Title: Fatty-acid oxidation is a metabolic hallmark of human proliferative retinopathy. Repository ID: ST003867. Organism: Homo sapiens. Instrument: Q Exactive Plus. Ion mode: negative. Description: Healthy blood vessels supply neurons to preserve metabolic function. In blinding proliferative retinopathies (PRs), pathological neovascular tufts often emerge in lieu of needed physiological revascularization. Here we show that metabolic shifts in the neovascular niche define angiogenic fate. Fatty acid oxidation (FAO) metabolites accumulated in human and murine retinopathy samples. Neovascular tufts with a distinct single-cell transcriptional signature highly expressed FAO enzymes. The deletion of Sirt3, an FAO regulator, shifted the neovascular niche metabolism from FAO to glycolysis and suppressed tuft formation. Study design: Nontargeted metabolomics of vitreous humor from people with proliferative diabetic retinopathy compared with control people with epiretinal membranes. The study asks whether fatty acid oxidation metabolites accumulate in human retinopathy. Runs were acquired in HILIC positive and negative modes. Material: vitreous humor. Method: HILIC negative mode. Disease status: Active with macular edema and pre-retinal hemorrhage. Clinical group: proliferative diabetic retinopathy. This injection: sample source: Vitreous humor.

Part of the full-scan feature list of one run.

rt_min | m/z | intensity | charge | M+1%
5.88 | 155.002 | 1.5e6 | - | -
5.88 | 141.012 | 2.8e5 | - | -
5.88 | 127.001 | 8.2e5 | - | -
5.89 | 108.996 | 1.5e6 | - | -
5.89 | 175.051 | 2.0e5 | - | -
5.89 | 119.017 | 5.4e5 | - | -
5.90 | 76.970 | 1.2e6 | - | -
5.90 | 155.002 | 1.5e6 | - | -
5.90 | 175.035 | 1.8e5 | - | -
5.90 | 519.333 | 1.6e5 | - | -
5.91 | 99.007 | 1.4e6 | - | -
5.92 | 87.009 | 1.6e6 | - | -
5.92 | 99.006 | 1.5e6 | - | -
5.92 | 119.017 | 5.5e5 | - | -
5.92 | 101.024 | 1.5e5 | - | -
5.92 | 293.176 | 1.2e5 | - | -
5.92 | 127.001 | 8.1e5 | - | -
5.93 | 175.051 | 1.7e5 | - | -
5.94 | 155.002 | 1.5e6 | - | -
5.94 | 105.019 | 4.5e5 | - | -
5.94 | 96.976 | 1.3e6 | - | -
5.94 | 141.011 | 3.0e5 | - | -
5.94 | 90.986 | 1.8e5 | - | -
5.94 | 172.950 | 1.2e5 | - | -
5.95 | 175.037 | 1.8e5 | - | -
5.95 | 156.997 | 2.3e5 | - | -
5.96 | 127.001 | 8.2e5 | - | -
5.96 | 155.002 | 1.5e6 | - | -
5.97 | 108.996 | 1.3e6 | - | -
5.98 | 127.001 | 7.7e5 | - | -
5.98 | 212.089 | 1.3e5 | - | -
5.98 | 105.019 | 4.2e5 | - | -
5.99 | 141.012 | 2.8e5 | 1 | 10
5.99 | 175.052 | 1.6e5 | - | -
6.00 | 127.001 | 6.7e5 | - | -
6.00 | 188.002 | 1.4e5 | - | -
6.02 | 87.009 | 1.3e6 | - | -
6.02 | 108.996 | 1.1e6 | - | -
6.02 | 76.970 | 1.1e6 | - | -
6.02 | 213.985 | 1.7e5 | - | -
6.03 | 96.976 | 1.0e6 | - | -
6.04 | 212.061 | 1.4e5 | - | -
6.05 | 99.006 | 1.4e6 | - | -
6.06 | 212.061 | 1.4e5 | - | -
6.06 | 175.036 | 1.8e5 | - | -
6.07 | 87.009 | 1.2e6 | - | -
6.07 | 175.050 | 1.8e5 | - | -
6.07 | 156.997 | 1.9e5 | - | -
6.08 | 96.976 | 1.0e6 | - | -
6.08 | 617.350 | 1.2e5 | - | -
6.09 | 141.011 | 2.6e5 | - | -
6.09 | 155.002 | 1.6e6 | - | -
6.09 | 175.035 | 1.7e5 | - | -
6.09 | 172.950 | 1.4e5 | - | -
6.09 | 142.020 | 1.7e6 | - | -
6.09 | 99.006 | 1.3e6 | - | -
6.12 | 175.037 | 1.8e5 | - | -
6.13 | 96.976 | 1.0e6 | - | -
6.13 | 105.019 | 4.8e5 | - | -
6.13 | 141.012 | 2.3e5 | - | -
6.13 | 127.001 | 7.1e5 | - | -
6.14 | 99.006 | 1.2e6 | - | -
6.15 | 108.996 | 1.2e6 | - | -
6.15 | 212.062 | 1.2e5 | - | -
6.16 | 99.006 | 1.2e6 | - | -
6.16 | 175.051 | 2.1e5 | - | -
6.16 | 130.087 | 1.5e5 | - | -
6.16 | 239.017 | 4.4e5 | - | -
6.17 | 96.976 | 9.6e5 | - | -
6.17 | 127.001 | 7.0e5 | - | -
6.18 | 99.007 | 1.1e6 | - | -
6.20 | 120.013 | 1.2e5 | - | -
6.20 | 270.935 | 2.4e5 | - | -
6.21 | 155.002 | 1.6e6 | - | -
6.21 | 156.997 | 1.5e5 | - | -
6.22 | 141.012 | 2.2e5 | - | -
6.22 | 108.996 | 1.2e6 | - | -
6.22 | 87.009 | 8.2e5 | - | -
6.23 | 99.006 | 1.2e6 | - | -
6.23 | 113.022 | 5.5e5 | - | -
6.24 | 87.009 | 7.9e5 | 1 | 3
6.24 | 142.020 | 1.4e6 | - | -
6.26 | 127.001 | 6.1e5 | 1 | 3
6.26 | 119.017 | 4.4e5 | - | -
6.26 | 175.037 | 1.6e5 | - | -
6.26 | 172.950 | 1.3e5 | - | -
6.27 | 175.051 | 1.7e5 | - | -
6.27 | 141.023 | 2.6e5 | - | -
6.29 | 142.021 | 1.3e6 | - | -
6.29 | 212.089 | 1.3e5 | - | -
6.31 | 177.040 | 8.6e5 | 1 | 10
6.31 | 119.017 | 4.7e5 | - | -
6.31 | 175.050 | 1.6e5 | - | -
6.31 | 581.371 | 1.4e5 | - | -
6.32 | 141.012 | 2.2e5 | 1 | 12
6.32 | 90.986 | 1.9e5 | - | -
6.33 | 87.009 | 6.1e5 | - | -
6.33 | 108.996 | 1.0e6 | - | -
6.34 | 142.020 | 1.3e6 | - | -
6.34 | 127.001 | 5.7e5 | - | -
6.34 | 212.061 | 1.2e5 | - | -
6.34 | 108.996 | 1.2e6 | - | -
6.34 | 141.011 | 2.0e5 | - | -
6.35 | 141.012 | 2.6e5 | - | -
6.35 | 175.051 | 1.7e5 | - | -
6.35 | 115.004 | 1.2e5 | - | -
6.37 | 87.009 | 5.9e5 | - | -
6.37 | 494.320 | 1.4e5 | - | -
6.38 | 175.051 | 1.8e5 | - | -
6.40 | 132.996 | 2.2e5 | - | -
6.40 | 175.037 | 1.4e5 | - | -
6.40 | 212.061 | 1.3e5 | - | -
6.41 | 99.006 | 9.9e5 | - | -
6.41 | 172.950 | 1.2e5 | - | -
6.43 | 99.006 | 1.1e6 | - | -
6.43 | 105.019 | 4.9e5 | - | -
6.43 | 113.022 | 4.8e5 | - | -
6.43 | 156.997 | 1.6e5 | - | -
6.43 | 76.970 | 1.5e6 | - | -
6.43 | 99.006 | 1.0e6 | - | -
6.43 | 175.051 | 1.6e5 | - | -
6.45 | 141.012 | 2.0e5 | - | -
6.45 | 172.950 | 1.4e5 | - | -
6.45 | 115.004 | 1.4e5 | - | -
6.46 | 108.996 | 1.1e6 | - | -
6.47 | 194.046 | 2.3e5 | - | -
6.47 | 175.050 | 1.7e5 | - | -
6.48 | 142.020 | 1.2e6 | - | -
6.48 | 71.014 | 1.2e5 | - | -
6.49 | 212.062 | 1.4e5 | - | -
6.51 | 141.011 | 2.1e5 | - | -
6.51 | 175.036 | 1.9e5 | - | -
6.51 | 172.964 | 1.4e5 | - | -
6.51 | 119.017 | 4.6e5 | - | -
6.52 | 115.004 | 1.6e5 | - | -
6.52 | 113.022 | 4.2e5 | - | -
6.53 | 142.020 | 1.2e6 | - | -
6.53 | 127.001 | 5.0e5 | - | -
6.53 | 172.951 | 1.4e5 | - | -
6.54 | 141.011 | 1.9e5 | - | -
6.54 | 119.017 | 4.2e5 | - | -
6.56 | 175.051 | 1.7e5 | - | -
6.57 | 99.006 | 9.5e5 | - | -
6.57 | 115.004 | 1.5e5 | - | -
6.58 | 119.017 | 4.7e5 | - | -
6.58 | 175.036 | 1.8e5 | - | -
6.59 | 142.020 | 1.1e6 | - | -
6.60 | 105.019 | 4.7e5 | - | -
6.62 | 175.036 | 1.7e5 | - | -
6.62 | 175.036 | 1.8e5 | - | -
6.62 | 172.951 | 1.6e5 | - | -
6.63 | 142.020 | 1.1e6 | - | -
6.63 | 691.387 | 1.2e5 | - | -
6.63 | 71.014 | 1.2e5 | - | -
6.64 | 115.004 | 2.1e5 | - | -
6.64 | 141.011 | 1.9e5 | - | -
6.66 | 99.006 | 9.3e5 | - | -
6.66 | 90.986 | 1.4e5 | - | -
6.66 | 414.255 | 1.3e5 | - | -
6.66 | 108.996 | 1.1e6 | - | -
6.66 | 175.050 | 1.6e5 | - | -
6.68 | 142.020 | 1.1e6 | - | -
6.68 | 116.929 | 4.1e5 | - | -
6.68 | 115.004 | 1.8e5 | - | -
6.69 | 71.014 | 1.2e5 | - | -
6.70 | 95.980 | 3.5e5 | - | -
6.70 | 141.012 | 1.7e5 | - | -
6.71 | 105.019 | 4.7e5 | - | -
6.71 | 334.144 | 1.3e5 | - | -
6.72 | 141.012 | 1.7e5 | - | -
6.72 | 172.951 | 1.6e5 | - | -
6.72 | 117.019 | 1.4e5 | - | -
6.73 | 115.004 | 2.3e5 | - | -
6.74 | 172.966 | 1.7e5 | - | -
6.74 | 212.062 | 1.2e5 | - | -
6.74 | 175.037 | 1.6e5 | - | -
6.74 | 172.950 | 1.6e5 | - | -
6.75 | 99.006 | 8.2e5 | - | -
6.75 | 136.007 | 2.3e5 | - | -
6.75 | 486.316 | 1.6e5 | - | -
6.76 | 175.051 | 1.7e5 | - | -
6.77 | 105.019 | 4.8e5 | - | -
6.77 | 127.001 | 4.7e5 | - | -
6.77 | 175.036 | 1.7e5 | - | -
6.79 | 99.006 | 8.2e5 | - | -
6.80 | 142.020 | 1.0e6 | - | -
6.80 | 108.996 | 9.7e5 | - | -
6.80 | 115.004 | 3.0e5 | - | -
6.80 | 71.014 | 1.3e5 | - | -
6.82 | 141.012 | 1.6e5 | - | -
6.83 | 172.950 | 1.6e5 | - | -
6.85 | 175.037 | 1.5e5 | - | -
6.87 | 99.006 | 7.8e5 | - | -
6.87 | 142.021 | 8.2e5 | - | -
6.87 | 115.004 | 4.6e5 | - | -
6.88 | 108.996 | 1.0e6 | - | -
6.89 | 175.035 | 1.8e5 | - | -
6.89 | 172.950 | 1.7e5 | - | -
6.89 | 141.011 | 1.6e5 | - | -
6.89 | 635.360 | 1.4e5 | - | -
6.89 | 581.371 | 1.3e5 | 1 | 32
6.90 | 115.004 | 5.8e5 | - | -
6.91 | 108.996 | 9.6e5 | - | -
6.92 | 105.019 | 4.9e5 | - | -
6.93 | 76.970 | 1.6e6 | - | -
6.93 | 71.014 | 2.3e5 | - | -
6.93 | 201.077 | 1.2e5 | - | -
6.95 | 108.996 | 1.0e6 | - | -
6.95 | 71.014 | 2.1e5 | - | -
6.96 | 90.986 | 1.3e5 | - | -
6.96 | 76.970 | 1.5e6 | - | -
6.96 | 99.006 | 7.0e5 | - | -
6.96 | 119.017 | 4.2e5 | - | -
6.96 | 189.077 | 1.7e5 | - | -
6.97 | 172.950 | 1.7e5 | - | -
6.98 | 205.072 | 3.1e5 | - | -
6.98 | 188.057 | 2.7e5 | - | -
7.03 | 117.019 | 3.4e5 | - | -
7.03 | 175.037 | 2.2e5 | - | -
7.03 | 175.051 | 1.9e5 | - | -
7.03 | 187.061 | 1.8e5 | - | -
7.03 | 129.056 | 1.3e5 | - | -
7.04 | 142.020 | 9.4e5 | - | -
7.04 | 442.271 | 1.2e5 | - | -
7.04 | 99.006 | 6.6e5 | - | -
7.05 | 243.160 | 1.8e5 | - | -
7.05 | 159.066 | 3.2e5 | - | -
7.05 | 145.051 | 4.2e5 | - | -
7.05 | 172.950 | 1.8e5 | - | -
7.05 | 130.051 | 1.8e5 | - | -
7.06 | 212.089 | 1.4e5 | - | -
7.07 | 99.006 | 6.2e5 | - | -
7.08 | 173.046 | 3.1e5 | - | -
7.08 | 187.098 | 5.0e5 | 1 | 12
7.08 | 159.066 | 3.6e5 | 1 | 13
7.08 | 101.024 | 1.9e5 | - | -
7.08 | 131.035 | 4.4e5 | - | -
7.08 | 173.082 | 2.6e5 | - | -
7.09 | 145.051 | 6.2e5 | - | -
7.10 | 201.113 | 1.4e5 | - | -
7.10 | 105.019 | 4.9e5 | - | -
7.10 | 99.045 | 2.1e5 | - | -
7.10 | 175.035 | 1.8e5 | - | -
7.10 | 141.012 | 1.4e5 | - | -
7.12 | 108.996 | 9.7e5 | - | -
7.12 | 175.051 | 1.8e5 | - | -
7.12 | 191.056 | 2.5e5 | - | -
7.13 | 141.011 | 1.4e5 | - | -
7.13 | 71.014 | 3.5e5 | - | -
7.14 | 175.061 | 2.4e5 | - | -
7.15 | 117.019 | 9.1e5 | - | -
7.15 | 147.030 | 5.1e5 | - | -
7.16 | 119.017 | 4.1e5 | - | -
7.16 | 87.045 | 3.4e5 | - | -
7.16 | 129.019 | 1.9e5 | - | -
7.16 | 152.986 | 1.5e5 | - | -
7.16 | 90.986 | 1.4e5 | - | -
7.16 | 76.970 | 1.6e6 | - | -
7.16 | 172.950 | 2.1e5 | - | -
7.16 | 175.036 | 1.6e5 | - | -
7.17 | 141.011 | 1.3e5 | - | -
7.18 | 73.029 | 5.9e5 | - | -
7.19 | 113.024 | 1.4e5 | - | -
7.19 | 141.023 | 1.4e5 | - | -
7.19 | 177.040 | 9.7e5 | - | -
7.19 | 175.051 | 1.6e5 | - | -
7.19 | 108.996 | 1.1e6 | - | -
7.19 | 147.030 | 8.6e5 | - | -
7.19 | 99.006 | 6.5e5 | - | -
7.20 | 73.029 | 1.0e6 | - | -
7.20 | 118.023 | 3.8e5 | - | -
7.21 | 155.947 | 4.8e5 | - | -
7.22 | 205.036 | 2.2e5 | - | -
7.22 | 172.951 | 2.1e5 | - | -
7.24 | 99.008 | 8.8e5 | 1 | 5
7.24 | 213.007 | 1.3e5 | - | -
7.25 | 189.041 | 1.3e5 | - | -
7.26 | 108.996 | 9.2e5 | - | -
7.27 | 89.024 | 1.7e6 | - | -
7.28 | 135.030 | 5.5e5 | - | -
7.29 | 160.911 | 1.5e5 | - | -
7.30 | 108.996 | 9.9e5 | - | -
7.30 | 71.014 | 4.1e5 | - | -
7.30 | 212.086 | 3.3e5 | - | -
7.30 | 172.952 | 2.3e5 | - | -
7.30 | 141.012 | 1.4e5 | - | -
7.31 | 135.030 | 6.0e5 | 1 | 4
7.31 | 175.050 | 1.6e5 | - | -
7.31 | 175.035 | 1.4e5 | - | -
7.32 | 141.011 | 1.2e5 | - | -
7.32 | 103.040 | 1.6e5 | - | -
7.32 | 141.023 | 1.4e5 | - | -
7.33 | 149.034 | 1.5e5 | - | -
7.33 | 129.056 | 1.2e5 | - | -
7.33 | 76.970 | 1.4e6 | - | -
7.33 | 71.014 | 3.4e5 | - | -
7.33 | 85.029 | 3.2e5 | - | -
7.33 | 108.996 | 9.8e5 | - | -
7.33 | 99.045 | 6.2e5 | - | -
7.34 | 177.040 | 9.9e5 | - | -
7.34 | 112.040 | 5.2e5 | - | -
7.34 | 129.019 | 3.9e5 | 1 | 6
7.34 | 87.009 | 4.7e5 | 1 | 5
7.35 | 117.019 | 1.6e6 | - | -
7.36 | 148.033 | 7.8e5 | - | -
7.36 | 99.045 | 7.6e5 | - | -
7.36 | 172.950 | 2.1e5 | - | -
7.36 | 175.053 | 1.3e5 | - | -
7.37 | 99.006 | 6.1e5 | - | -
7.38 | 105.019 | 4.5e5 | - | -
7.38 | 141.022 | 1.2e5 | - | -
7.38 | 357.062 | 4.3e5 | 1 | 22
7.39 | 115.040 | 2.5e5 | - | -
7.40 | 175.051 | 1.6e5 | - | -
7.42 | 89.024 | 1.6e6 | - | -
7.42 | 119.017 | 4.5e5 | - | -
7.42 | 105.019 | 4.1e5 | - | -
7.42 | 173.082 | 2.4e5 | - | -
7.42 | 172.950 | 2.3e5 | - | -
7.42 | 175.036 | 1.8e5 | - | -
7.44 | 163.025 | 2.3e5 | - | -
7.45 | 76.970 | 1.4e6 | - | -
7.45 | 103.004 | 1.1e6 | - | -
7.45 | 129.019 | 4.2e5 | 1 | 5
7.46 | 89.024 | 1.6e6 | - | -
7.46 | 85.029 | 3.4e5 | - | -
7.46 | 175.061 | 1.7e5 | - | -
7.47 | 115.004 | 9.2e5 | - | -
7.47 | 175.037 | 1.5e5 | - | -
7.47 | 87.045 | 8.2e5 | - | -
7.47 | 511.274 | 1.3e5 | 1 | 35
7.48 | 117.019 | 9.7e5 | 1 | 7
7.49 | 115.004 | 7.8e5 | - | -
7.49 | 87.045 | 8.2e5 | - | -
7.49 | 73.029 | 5.0e5 | - | -
7.51 | 89.024 | 1.5e6 | - | -
7.51 | 117.019 | 1.1e6 | - | -
7.53 | 103.004 | 1.7e6 | - | -
7.53 | 76.970 | 1.5e6 | - | -
7.54 | 108.996 | 8.2e5 | - | -
7.54 | 89.024 | 1.5e6 | - | -
7.55 | 115.004 | 1.1e6 | - | -
7.55 | 105.019 | 4.2e5 | - | -
7.55 | 133.014 | 3.4e5 | - | -
7.56 | 99.007 | 5.7e5 | - | -
7.56 | 175.035 | 1.7e5 | - | -
7.56 | 117.019 | 7.3e5 | - | -
7.56 | 175.051 | 1.5e5 | - | -
7.57 | 212.065 | 3.3e5 | - | -
7.57 | 138.971 | 2.3e5 | - | -
7.57 | 108.996 | 1.0e6 | - | -
7.57 | 71.014 | 3.9e5 | - | -
7.58 | 175.036 | 1.5e5 | - | -
7.58 | 212.089 | 1.2e5 | - | -
7.59 | 103.004 | 5.4e5 | - | -
7.60 | 172.952 | 2.2e5 | - | -
7.60 | 205.072 | 1.9e5 | - | -
7.60 | 129.019 | 5.9e5 | - | -
7.61 | 175.035 | 1.5e5 | - | -
7.61 | 115.004 | 1.2e6 | - | -
7.61 | 156.001 | 1.5e5 | - | -
7.62 | 89.024 | 1.6e6 | - | -
7.62 | 129.019 | 5.4e5 | 1 | 4
7.62 | 172.951 | 2.3e5 | - | -
7.63 | 165.041 | 1.9e5 | - | -
7.63 | 175.050 | 1.7e5 | - | -
7.65 | 142.020 | 6.3e5 | - | -
7.65 | 342.062 | 1.5e5 | - | -
7.65 | 145.014 | 1.2e5 | - | -
7.66 | 142.021 | 5.2e5 | - | -
7.68 | 99.006 | 6.0e5 | - | -
7.68 | 172.951 | 2.2e5 | - | -
7.68 | 116.072 | 1.7e5 | - | -
7.68 | 175.036 | 1.7e5 | - | -
7.69 | 115.004 | 8.7e5 | - | -
7.69 | 71.014 | 2.9e5 | - | -
7.72 | 108.996 | 1.0e6 | - | -
7.72 | 115.004 | 8.2e5 | - | -
7.72 | 105.019 | 4.9e5 | - | -
7.72 | 119.017 | 4.1e5 | - | -
7.75 | 119.017 | 4.0e5 | - | -
7.75 | 487.284 | 1.3e5 | - | -
7.76 | 98.956 | 4.8e5 | - | -
7.78 | 127.077 | 3.6e5 | 1 | 7
7.78 | 143.035 | 2.9e5 | - | -
7.78 | 175.052 | 1.4e5 | - | -
7.78 | 212.089 | 1.3e5 | - | -
7.78 | 143.071 | 1.2e5 | - | -
7.79 | 216.909 | 1.7e5 | - | -
7.79 | 98.964 | 1.5e5 | - | -
7.79 | 172.968 | 1.3e5 | - | -
7.79 | 118.942 | 2.5e5 | - | -
7.79 | 172.951 | 2.4e5 | - | -
7.79 | 101.024 | 2.4e5 | - | -
7.79 | 99.045 | 1.9e5 | - | -
7.79 | 200.945 | 1.5e5 | - | -
7.79 | 89.024 | 1.6e6 | - | -
7.79 | 178.963 | 2.3e5 | - | -
7.79 | 194.928 | 1.7e5 | - | -
7.80 | 108.996 | 1.1e6 | - | -
